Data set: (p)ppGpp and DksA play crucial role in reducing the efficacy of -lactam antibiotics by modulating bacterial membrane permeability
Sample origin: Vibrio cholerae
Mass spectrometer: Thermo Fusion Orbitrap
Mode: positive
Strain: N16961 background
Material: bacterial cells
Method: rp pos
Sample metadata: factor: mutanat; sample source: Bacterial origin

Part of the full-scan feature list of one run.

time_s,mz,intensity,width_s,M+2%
104,158.1257,3.8e3,23,-
105,332.2878,5.8e3,69,-
105,158.0029,5.4e3,25,-
105,131.9505,4.3e3,11,-
105,207.1591,3.9e3,34,-
105,112.0758,3.6e3,11,-
105,594.1582,3.4e3,32,-
107,91.0391,7.6e3,190,-
107,163.0608,5.4e3,27,-
107,181.0282,4.8e3,23,-
107,187.1077,4.4e3,19,-
109,205.1951,2.2e4,388,-
109,86.9929,1.5e4,131,-
109,298.0861,1.1e4,151,-
109,122.0682,1.1e4,211,-
109,344.0912,9.4e3,16,-
109,129.0547,7.8e3,39,-
109,180.0880,7.2e3,11,-
109,237.1848,5.7e3,32,-
109,278.1833,5.7e3,154,-
109,301.0587,3.9e3,12,-
109,181.0711,3.8e3,16,-
109,252.1887,3.6e3,23,-
111,152.0318,4.1e4,11,-
111,290.1347,1.5e4,11,-
111,246.1449,1.1e4,14,-
111,232.0128,7.4e3,9,-
111,247.2269,5.4e3,11,-
111,121.0166,4.7e3,11,-
111,100.1122,4.4e3,57,-
111,143.9591,4.0e3,58,-
111,139.1393,3.6e3,23,-
112,165.0910,3.9e4,27,-
112,166.0724,2.3e4,9,-
112,79.0544,8.6e3,314,-
112,84.0809,6.0e3,147,-
112,116.1071,5.8e3,43,-
112,464.1314,4.8e3,27,-
112,384.9674,4.5e3,32,-
112,124.1203,4.2e3,25,-
114,162.0584,2.1e4,9,-
114,146.9740,5.8e3,158,-
114,187.0965,5.4e3,44,-
114,115.0867,4.3e3,18,-
114,136.1203,4.3e3,55,-
116,141.0910,1.4e4,19,-
116,164.9481,1.2e4,122,-
116,227.2370,1.2e4,193,-
116,197.1900,9.9e3,223,-
116,173.1537,7.8e3,214,-
116,468.1019,6.8e3,46,-
116,179.1063,5.6e3,18,-
116,165.1387,5.4e3,57,-
116,368.0855,5.4e3,14,-
116,227.1642,5.4e3,28,-
116,313.2141,3.9e3,46,-
116,225.1487,3.2e3,12,-
118,167.0555,1.4e4,147,-
118,75.0806,9.6e3,161,-
118,159.9692,8.6e3,82,-
118,115.0389,7.7e3,23,-
118,241.1799,5.1e3,32,-
118,163.0391,4.0e3,19,-
120,158.1540,3.4e4,12,-
120,149.9611,3.3e4,158,-
120,120.9809,2.4e4,161,-
120,130.9652,2.3e4,21,-
120,266.0424,1.4e4,9,-
120,169.1587,1.3e4,273,-
120,132.9983,1.1e4,131,-
120,163.1118,1.1e4,200,-
120,393.0833,9.7e3,367,-
120,233.1132,9.4e3,14,-
120,215.2006,6.5e3,129,-
120,161.9696,6.5e3,64,-
120,394.3470,5.6e3,73,-
120,449.1217,5.3e3,53,-
120,270.2510,4.7e3,12,-
120,272.2666,4.4e3,50,-
120,153.0547,4.4e3,16,-
120,286.2823,3.9e3,21,-
120,112.0839,3.9e3,12,-
120,149.0122,3.6e3,14,-
121,462.1467,4.9e4,422,-
121,105.0034,2.4e4,119,-
121,332.0754,1.3e4,18,-
121,184.9693,8.7e3,43,-
121,213.2213,8.7e3,179,-
121,156.1465,7.8e3,273,-
121,193.1221,6.0e3,27,-
121,213.1486,5.9e3,73,-
121,258.2509,5.8e3,55,-
121,173.0806,5.8e3,18,-
121,205.1223,5.4e3,58,-
121,430.0885,5.2e3,66,-
121,332.2796,4.8e3,30,-
121,201.1122,4.8e3,21,-
121,428.3818,4.7e3,64,-
121,207.1592,4.5e3,12,-
123,165.0910,3.9e4,25,-
123,111.0234,1.9e4,184,-
123,255.0811,7.5e3,23,-
123,410.1229,4.6e3,12,-
123,251.2369,4.4e3,11,-
125,139.0503,2.4e4,11,-
125,170.0812,9.8e3,9,-
125,209.1900,9.6e3,163,-
125,297.2789,4.6e3,19,-
127,177.9560,2.6e4,142,-
127,391.1088,1.5e4,184,-
127,190.0710,1.5e4,11,-
127,163.0182,1.2e4,158,-
127,299.2945,1.0e4,198,-
127,359.3156,9.2e3,124,-
127,225.1851,8.2e3,35,-
127,374.1032,7.9e3,92,-
127,201.1849,6.7e3,163,-
127,218.2196,6.0e3,124,-
127,179.1066,5.4e3,67,-
127,267.2683,5.4e3,25,-
127,93.0128,5.1e3,41,-
127,145.0860,4.2e3,21,-
127,250.1884,3.8e3,30,-
128,212.0529,1.5e4,9,-
128,106.9921,1.1e4,110,-
128,431.0682,5.7e3,51,-
128,83.0493,5.3e3,43,-
128,226.1590,4.3e3,34,-
128,236.2091,3.9e3,16,-
128,257.2111,3.7e3,19,-
130,153.0408,2.1e4,9,-
130,203.0855,1.4e4,16,-
130,101.0234,1.2e4,7,-
130,202.9863,1.1e4,7,-
130,188.1156,7.7e3,16,-
130,375.1017,5.1e3,30,-
130,151.0088,5.0e3,30,-
130,265.2163,4.8e3,28,-
130,142.1308,4.1e3,18,-
132,217.2162,3.5e4,167,-
132,217.1183,2.8e4,16,-
132,284.2666,8.9e3,245,-
132,300.0613,6.1e3,142,-
132,115.0503,5.9e3,16,-
132,129.0660,4.5e3,16,-
132,225.1486,4.1e3,44,-
132,219.2108,3.9e3,21,-
132,176.9706,3.5e3,11,-
134,286.0898,1.2e4,9,-
134,356.0692,1.2e4,149,-
134,246.0973,8.2e3,11,-
134,264.1079,7.4e3,12,-
134,211.1329,7.2e3,62,-
134,285.2426,4.6e3,44,-
134,241.2051,4.6e3,16,-
134,161.9814,3.4e3,14,-
134,144.1101,3.3e3,11,-
135,130.9652,2.1e4,32,-
135,224.0670,1.5e4,161,-
135,205.1183,9.6e3,7,-
135,135.9454,9.1e3,76,-
135,149.1325,8.8e3,360,-
135,240.1652,8.0e3,149,-
135,181.0288,4.9e3,19,-
135,90.0632,4.9e3,51,-
135,172.1413,4.7e3,57,-
135,362.1388,4.5e3,16,-
135,152.0165,4.4e3,12,-
135,301.0586,3.8e3,16,-
137,118.9427,3.0e4,126,-
137,136.9532,1.8e4,113,-
137,71.0493,9.8e3,163,-
137,163.9403,9.3e3,105,-
137,95.0493,4.4e3,14,-
139,373.0807,6.4e3,108,-
139,455.4073,6.3e3,32,-
139,464.1305,5.4e3,7,-
141,199.2057,1.4e4,223,-
141,556.1380,5.7e3,21,-
141,105.9349,3.8e3,14,-
141,138.0550,3.3e3,19,-
143,278.5726,2.2e4,23,-
143,90.9478,1.0e4,142,-
143,333.3000,9.8e3,190,-
143,203.1431,5.0e3,41,-
143,450.1139,4.4e3,11,-
144,325.0175,1.4e4,16,-
144,609.0927,1.3e4,12,-
144,289.0407,4.6e3,11,-
144,143.0816,4.4e3,44,-
144,151.9746,3.8e3,9,-
144,163.0605,3.4e3,7,-
146,345.0018,2.9e4,14,-
146,343.9938,2.9e4,14,-
146,283.0328,2.5e4,12,-
146,513.1048,2.3e4,11,-
146,269.1609,1.9e4,9,-
146,315.0403,1.7e4,14,-
146,569.0869,1.3e4,11,-
146,334.9728,1.3e4,14,-
